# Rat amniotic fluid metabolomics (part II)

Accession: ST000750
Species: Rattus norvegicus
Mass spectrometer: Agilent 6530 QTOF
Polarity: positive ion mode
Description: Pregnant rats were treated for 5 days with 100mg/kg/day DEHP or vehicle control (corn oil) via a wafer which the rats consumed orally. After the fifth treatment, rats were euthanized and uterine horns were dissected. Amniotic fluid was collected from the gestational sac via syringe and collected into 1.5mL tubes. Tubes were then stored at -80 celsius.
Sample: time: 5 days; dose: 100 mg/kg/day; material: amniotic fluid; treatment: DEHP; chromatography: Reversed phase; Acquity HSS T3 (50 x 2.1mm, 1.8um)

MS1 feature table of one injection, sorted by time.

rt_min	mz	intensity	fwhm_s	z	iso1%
22.20	133.972	2.1e3	38	-	-
22.20	303.229	2.5e3	29	-	-
22.20	368.257	2.1e3	7	-	-
22.21	140.962	6.0e3	6	-	-
22.21	382.260	1.9e3	4	-	-
22.21	229.943	1.7e3	14	-	-
22.21	267.166	1.6e3	5	-	-
22.22	311.250	4.5e3	6	-	-
22.22	203.053	2.5e3	9	-	-
22.22	349.241	1.9e3	6	-	-
22.22	227.147	1.6e3	7	-	-
22.23	357.239	7.7e3	5	-	-
22.23	683.434	6.7e3	4	1	45
22.23	727.460	5.6e3	4	1	44
22.23	375.251	4.1e3	4	-	-
22.23	291.230	2.8e3	9	-	-
22.23	372.218	1.7e3	3	-	-
22.24	325.217	3.1e3	2	-	-
22.24	481.364	2.3e3	2	-	-
22.24	815.508	2.2e3	6	-	-
22.25	269.645	7.4e3	5	2	30
22.25	771.485	3.8e3	4	1	64
22.25	419.256	3.7e3	4	-	-
22.25	277.633	8.3e3	4	2	32
22.25	298.147	7.2e3	4	2	42
22.25	296.147	6.6e3	4	-	-
22.25	433.786	5.3e3	4	2	71
22.25	578.280	5.2e3	4	-	-
22.25	570.267	4.9e3	4	1	38
22.25	557.289	4.1e3	3	2	57
22.25	441.281	3.8e3	5	2	71
22.25	463.284	3.3e3	2	-	-
22.25	416.772	3.1e3	4	2	49
22.25	521.638	2.8e3	2	-	-
22.25	295.644	2.7e3	4	-	-
22.25	600.265	2.4e3	3	-	-
22.25	278.631	2.1e3	3	-	-
22.25	610.362	2.0e3	3	-	-
22.25	544.783	1.9e3	2	-	-
22.25	596.266	1.9e3	3	-	-
22.26	494.289	6.5e3	3	2	54
22.26	762.975	6.0e3	3	2	87
22.26	528.313	5.9e3	3	1	55
22.26	356.860	4.8e3	3	-	-
22.26	417.775	4.5e3	3	2	49
22.26	598.266	4.4e3	4	-	-
22.26	440.790	3.6e3	4	-	-
22.26	318.612	3.5e3	4	2	40
22.26	275.135	2.9e3	4	-	-
22.26	317.611	2.8e3	4	-	-
22.26	280.173	2.8e3	4	-	-
22.26	602.276	2.5e3	3	-	-
22.26	403.766	2.3e3	3	2	54
22.26	528.822	2.2e3	3	-	-
22.26	551.339	2.0e3	5	-	-
22.26	590.239	1.8e3	2	-	-
22.26	305.616	1.7e3	5	-	-
22.26	550.288	1.7e3	3	-	-
22.27	277.213	6.9e3	5	-	-
22.27	476.275	4.6e3	3	1	38
22.27	259.206	2.4e3	3	-	-
22.27	474.333	1.9e3	3	-	-
22.27	172.975	1.8e3	4	-	-
22.27	540.311	1.7e3	3	-	-
22.27	463.780	1.6e3	3	-	-
22.28	568.336	6.5e3	3	-	-
22.28	368.425	2.8e3	8	-	-
22.28	485.290	2.5e3	5	2	58
22.28	310.222	1.7e3	4	-	-
22.29	480.309	4.7e3	4	-	-
22.29	259.642	3.5e3	3	-	-
22.29	406.325	2.7e3	4	-	-
22.29	331.230	1.8e3	4	-	-
22.29	383.254	1.8e3	5	-	-
22.30	384.199	3.6e3	3	-	-
22.30	481.359	3.4e3	3	1	37
22.30	184.112	3.4e3	5	-	-
22.30	293.157	3.1e3	3	-	-
22.30	338.260	2.2e3	4	-	-
22.30	100.960	2.1e3	13	-	-
22.30	504.313	2.1e3	4	-	-
22.30	271.635	1.8e3	4	-	-
22.30	300.253	1.7e3	6	-	-
22.30	299.258	7.5e3	5	1	25
22.30	144.978	5.4e3	25	-	-
22.30	365.268	4.1e3	4	1	34
22.31	505.301	7.4e3	3	1	34
22.31	357.240	6.5e3	4	-	-
22.31	147.955	3.7e3	24	-	-
22.31	369.255	2.5e3	6	-	-
22.31	392.298	1.8e3	5	-	-
22.32	411.286	6.3e3	3	-	-
22.32	336.321	4.6e3	3	-	-
22.32	339.247	4.4e3	5	-	-
22.32	152.947	3.3e3	110	-	-
22.33	310.241	4.7e3	3	-	-
22.33	394.274	3.1e3	4	-	-
22.33	399.290	2.1e3	4	-	-
22.33	443.330	1.9e3	4	-	-
22.33	172.973	1.8e3	8	-	-
22.34	304.654	5.7e3	3	-	-
22.34	283.632	4.5e3	3	-	-
22.34	570.355	3.9e3	3	-	-
22.34	414.429	2.9e3	3	-	-
22.34	305.020	1.9e3	58	-	-
22.34	395.261	1.7e3	3	-	-
22.35	311.253	5.0e3	12	-	-
22.35	259.204	2.7e3	3	-	-
22.35	619.437	1.9e3	6	-	-
22.35	352.316	6.8e3	4	1	31
22.35	329.247	3.1e3	3	-	-
22.35	291.226	2.9e3	8	-	-
22.35	409.259	2.4e3	3	-	-
22.35	368.264	2.3e3	6	-	-
22.35	535.316	2.2e3	3	-	-
22.36	336.255	3.3e3	10	-	-
22.36	169.991	2.1e3	4	-	-
22.36	609.352	1.7e3	5	-	-
22.36	923.012	1.7e3	24	-	-
22.37	333.242	8.0e3	11	1	29
22.37	455.313	2.9e3	4	1	47
22.37	512.411	1.9e3	5	-	-
22.37	151.036	1.8e3	21	-	-
22.38	568.338	8.2e3	3	1	38
22.38	541.331	6.5e3	3	2	60
22.38	288.641	6.0e3	3	-	-
22.38	322.631	5.8e3	4	-	-
22.38	290.641	5.0e3	3	-	-
22.38	530.324	5.0e3	3	-	-
22.38	267.170	4.4e3	5	-	-
22.38	446.793	3.8e3	3	2	64
22.38	612.325	3.5e3	3	1	44
22.38	366.295	3.3e3	2	-	-
22.38	309.632	2.7e3	4	-	-
22.38	560.308	2.5e3	3	-	-
22.38	289.171	2.4e3	4	-	-
22.38	453.799	2.4e3	4	-	-
22.38	553.327	2.3e3	3	-	-
22.38	596.283	1.9e3	3	-	-
22.38	288.142	1.9e3	3	-	-
22.38	272.665	1.7e3	4	-	-
22.38	317.619	1.6e3	2	-	-
22.39	606.309	8.2e3	4	1	40
22.39	104.107	6.6e3	4	-	-
22.39	502.294	5.1e3	3	-	-
22.39	602.298	2.4e3	3	-	-
22.39	445.205	2.3e3	5	-	-
22.40	693.475	5.4e3	3	1	46
22.40	185.111	4.8e3	12	-	-
22.40	439.258	2.5e3	3	-	-
22.40	417.265	2.1e3	5	-	-
22.40	339.250	4.8e3	3	-	-
22.40	737.502	3.7e3	3	1	36
22.40	380.250	3.1e3	3	-	-
22.40	159.609	2.8e3	7	-	-
22.40	433.252	2.0e3	3	-	-
22.40	467.304	1.8e3	8	-	-
22.40	117.957	1.7e3	14	-	-
22.40	402.764	1.6e3	3	-	-
22.41	277.214	5.9e3	4	-	-
22.41	185.109	4.5e3	3	-	-
22.41	424.275	3.5e3	3	-	-
22.41	446.283	2.8e3	3	-	-
22.41	318.219	1.9e3	6	-	-
22.41	781.522	1.8e3	4	-	-
22.41	364.225	1.8e3	4	-	-
22.42	303.245	7.3e3	9	-	-
22.42	281.255	4.4e3	3	-	-
22.42	411.231	3.0e3	3	-	-
22.42	471.300	2.2e3	8	-	-
22.42	413.735	2.1e3	4	-	-
22.43	176.612	8.0e3	4	2	30
22.43	357.203	5.3e3	3	-	-
22.43	329.240	3.2e3	3	-	-
22.43	156.099	2.8e3	4	-	-
22.43	196.575	2.0e3	6	-	-
22.43	360.321	2.0e3	5	-	-
22.43	343.228	1.9e3	5	-	-
22.43	317.663	1.8e3	3	-	-
22.44	352.223	7.8e3	3	-	-
22.44	175.113	7.6e3	4	2	23
22.44	328.161	7.3e3	3	-	-
22.44	539.398	4.6e3	4	-	-
22.44	335.154	4.0e3	6	-	-
22.44	312.187	3.3e3	5	-	-
22.44	299.252	2.8e3	7	-	-
22.44	292.216	2.6e3	3	-	-
22.44	451.257	2.4e3	5	-	-
22.44	204.088	2.1e3	4	-	-
22.44	409.262	1.9e3	4	-	-
22.44	535.332	1.8e3	3	-	-
22.45	469.313	8.1e3	3	1	32
22.45	273.181	7.2e3	2	1	21
22.45	299.188	6.0e3	4	-	-
22.45	311.250	5.9e3	6	-	-
22.45	324.242	4.7e3	5	-	-
22.45	426.265	4.5e3	3	-	-
22.45	287.676	3.8e3	3	-	-
22.45	183.576	3.1e3	5	-	-
22.45	415.282	3.1e3	15	1	35
